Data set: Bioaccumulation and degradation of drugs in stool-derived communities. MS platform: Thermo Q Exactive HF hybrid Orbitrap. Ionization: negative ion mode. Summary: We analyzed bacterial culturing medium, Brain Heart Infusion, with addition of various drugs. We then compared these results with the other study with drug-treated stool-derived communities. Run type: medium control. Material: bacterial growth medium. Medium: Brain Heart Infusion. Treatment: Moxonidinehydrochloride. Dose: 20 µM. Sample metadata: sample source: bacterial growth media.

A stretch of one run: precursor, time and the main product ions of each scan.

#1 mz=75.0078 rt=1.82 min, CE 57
strong (>30%): 75.008
weak (<5%): 67.253

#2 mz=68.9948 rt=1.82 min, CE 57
strong (>30%): 68.995

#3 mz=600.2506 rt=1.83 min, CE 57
strong (>30%): 600.248 194.838 124.001 522.839 124.889

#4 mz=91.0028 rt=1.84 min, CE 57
strong (>30%): 82.478

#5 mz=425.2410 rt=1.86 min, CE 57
strong (>30%): 425.242
medium (5-30%): 213.124 169.135 114.123

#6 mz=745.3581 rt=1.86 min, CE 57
strong (>30%): 745.352 399.347 468.505 170.184

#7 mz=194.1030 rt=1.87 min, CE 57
strong (>30%): 81.021 96.946 116.024 143.969

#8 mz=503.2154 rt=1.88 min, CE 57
strong (>30%): 275.104 127.051 227.105 206.875 263.725
medium (5-30%): 106.857 97.885

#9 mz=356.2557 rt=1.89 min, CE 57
strong (>30%): 356.257 130.087
medium (5-30%): 199.181 74.984 126.014

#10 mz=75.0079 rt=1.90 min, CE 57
strong (>30%): 75.008
medium (5-30%): 72.992
weak (<5%): 64.192 68.365

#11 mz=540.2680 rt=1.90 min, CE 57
strong (>30%): 312.155 302.559 139.206 145.099 96.961 90.377 459.587 62.382
medium (5-30%): 53.330

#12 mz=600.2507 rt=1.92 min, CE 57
strong (>30%): 600.256 104.939 56.003 111.957

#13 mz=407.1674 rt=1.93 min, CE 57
strong (>30%): 227.103 183.113 389.294 186.074 92.991

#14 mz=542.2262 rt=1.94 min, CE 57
strong (>30%): 314.114 227.103 326.261 503.478 315.274 172.085 134.049 64.981

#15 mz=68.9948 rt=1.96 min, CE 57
strong (>30%): 68.995
weak (<5%): 61.584 64.853 63.643

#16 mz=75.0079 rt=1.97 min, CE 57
strong (>30%): 75.008
medium (5-30%): 72.992
weak (<5%): 53.517

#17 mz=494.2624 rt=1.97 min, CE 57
strong (>30%): 494.265 116.071
medium (5-30%): 383.634 70.978 84.435

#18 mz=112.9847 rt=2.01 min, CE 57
strong (>30%): 68.995
weak (<5%): 112.985

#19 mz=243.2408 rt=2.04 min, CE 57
strong (>30%): 130.087 199.181
medium (5-30%): 129.103 182.154 82.065
weak (<5%): 243.240 141.103 66.034 112.076 159.849 130.115 144.931 226.258 183.166

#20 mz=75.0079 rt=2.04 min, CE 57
strong (>30%): 75.008
medium (5-30%): 51.530 72.992
weak (<5%): 62.659

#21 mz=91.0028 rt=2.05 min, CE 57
strong (>30%): 57.330

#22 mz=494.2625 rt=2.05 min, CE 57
strong (>30%): 494.262 55.101 363.142 102.101 154.731

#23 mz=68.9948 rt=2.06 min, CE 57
strong (>30%): 68.995
weak (<5%): 59.016 61.859 63.291 63.003 63.302 62.645 56.385 59.448 52.221 66.108 67.336 64.427 65.681 59.168 63.618 60.217

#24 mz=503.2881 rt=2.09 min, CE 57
strong (>30%): 503.288
medium (5-30%): 227.142 104.940 102.129 475.352 291.779 50.937

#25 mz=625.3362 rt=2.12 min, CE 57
strong (>30%): 625.337 86.167 118.471 79.024 54.200 125.499 68.857 262.579 53.510 57.684 65.674 56.445

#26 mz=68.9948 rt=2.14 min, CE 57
strong (>30%): 68.995
weak (<5%): 64.998

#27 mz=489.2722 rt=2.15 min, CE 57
strong (>30%): 489.274
medium (5-30%): 227.141 162.869 162.884 393.802

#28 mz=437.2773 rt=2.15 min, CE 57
strong (>30%): 437.277 119.894 426.988 321.243

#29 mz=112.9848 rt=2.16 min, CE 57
strong (>30%): 68.995
weak (<5%): 112.985

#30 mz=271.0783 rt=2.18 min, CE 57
strong (>30%): 210.918 179.453 53.739 158.826 70.152 51.897 57.854 51.178 59.336 59.716

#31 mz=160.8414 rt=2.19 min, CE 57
strong (>30%): 160.842
weak (<5%): 160.880 160.810

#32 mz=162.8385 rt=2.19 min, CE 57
strong (>30%): 162.839
weak (<5%): 162.871 162.795 162.813

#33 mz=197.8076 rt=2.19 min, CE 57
strong (>30%): 162.839 197.808 160.842

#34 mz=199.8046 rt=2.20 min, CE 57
strong (>30%): 199.805 162.839 164.836
weak (<5%): 162.799 164.869

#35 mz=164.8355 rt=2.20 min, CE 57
strong (>30%): 164.836
weak (<5%): 164.795 164.868 164.883 164.861

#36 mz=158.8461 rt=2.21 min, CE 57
strong (>30%): 158.846
weak (<5%): 89.906

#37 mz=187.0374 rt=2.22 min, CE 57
strong (>30%): 143.119 115.087

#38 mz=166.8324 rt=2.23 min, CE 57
strong (>30%): 166.833
weak (<5%): 89.920 161.103

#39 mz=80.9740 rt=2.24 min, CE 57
strong (>30%): 55.071 69.907 57.067 51.999 57.070 76.111 63.085 65.891 51.985 60.035 52.943 59.902

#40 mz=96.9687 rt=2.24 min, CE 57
strong (>30%): 78.958
medium (5-30%): 96.969

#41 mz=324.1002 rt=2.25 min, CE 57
strong (>30%): 288.125 308.440 183.119 57.525 62.780

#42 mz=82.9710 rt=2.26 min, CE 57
strong (>30%): 51.255 57.698 65.779

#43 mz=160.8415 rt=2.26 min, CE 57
strong (>30%): 160.842
weak (<5%): 50.013 127.993

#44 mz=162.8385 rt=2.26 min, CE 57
strong (>30%): 162.839
weak (<5%): 162.872 162.797

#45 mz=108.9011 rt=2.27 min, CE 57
strong (>30%): 108.901
medium (5-30%): 65.433 87.905

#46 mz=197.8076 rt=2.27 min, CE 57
strong (>30%): 162.839 197.808 160.842
weak (<5%): 162.805

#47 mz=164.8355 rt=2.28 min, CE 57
strong (>30%): 164.836
weak (<5%): 148.048 101.889 88.910

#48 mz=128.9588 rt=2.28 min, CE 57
strong (>30%): 104.473 91.338 79.835 127.356 75.235

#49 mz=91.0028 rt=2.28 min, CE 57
strong (>30%): 58.104 57.072

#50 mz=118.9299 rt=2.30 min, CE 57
strong (>30%): 101.070 115.639 70.882 68.351

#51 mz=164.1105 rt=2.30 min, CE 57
strong (>30%): 147.044 72.008
weak (<5%): 91.054

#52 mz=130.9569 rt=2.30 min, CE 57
strong (>30%): 104.006 108.636 94.844 128.585 60.066

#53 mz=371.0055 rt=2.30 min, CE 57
strong (>30%): 203.082 241.038 287.042 118.930 116.049 144.829

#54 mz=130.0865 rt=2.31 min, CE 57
strong (>30%): 130.087
weak (<5%): 76.005

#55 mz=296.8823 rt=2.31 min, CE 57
strong (>30%): 128.959
medium (5-30%): 206.753 265.009 239.619 108.088 63.240
weak (<5%): 138.221

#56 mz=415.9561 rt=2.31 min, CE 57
strong (>30%): 164.071 293.748 84.009 336.097 349.370

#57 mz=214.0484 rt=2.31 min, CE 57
strong (>30%): 130.087
medium (5-30%): 184.072 125.035 113.035
weak (<5%): 130.111

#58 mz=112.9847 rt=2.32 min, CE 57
strong (>30%): 68.995
weak (<5%): 112.984 84.015

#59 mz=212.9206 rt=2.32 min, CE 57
strong (>30%): 128.959
medium (5-30%): 116.580 164.188 83.836 52.621 72.459 52.654 125.733

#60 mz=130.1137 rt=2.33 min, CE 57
strong (>30%): 125.092 61.881 69.535 53.833 73.311
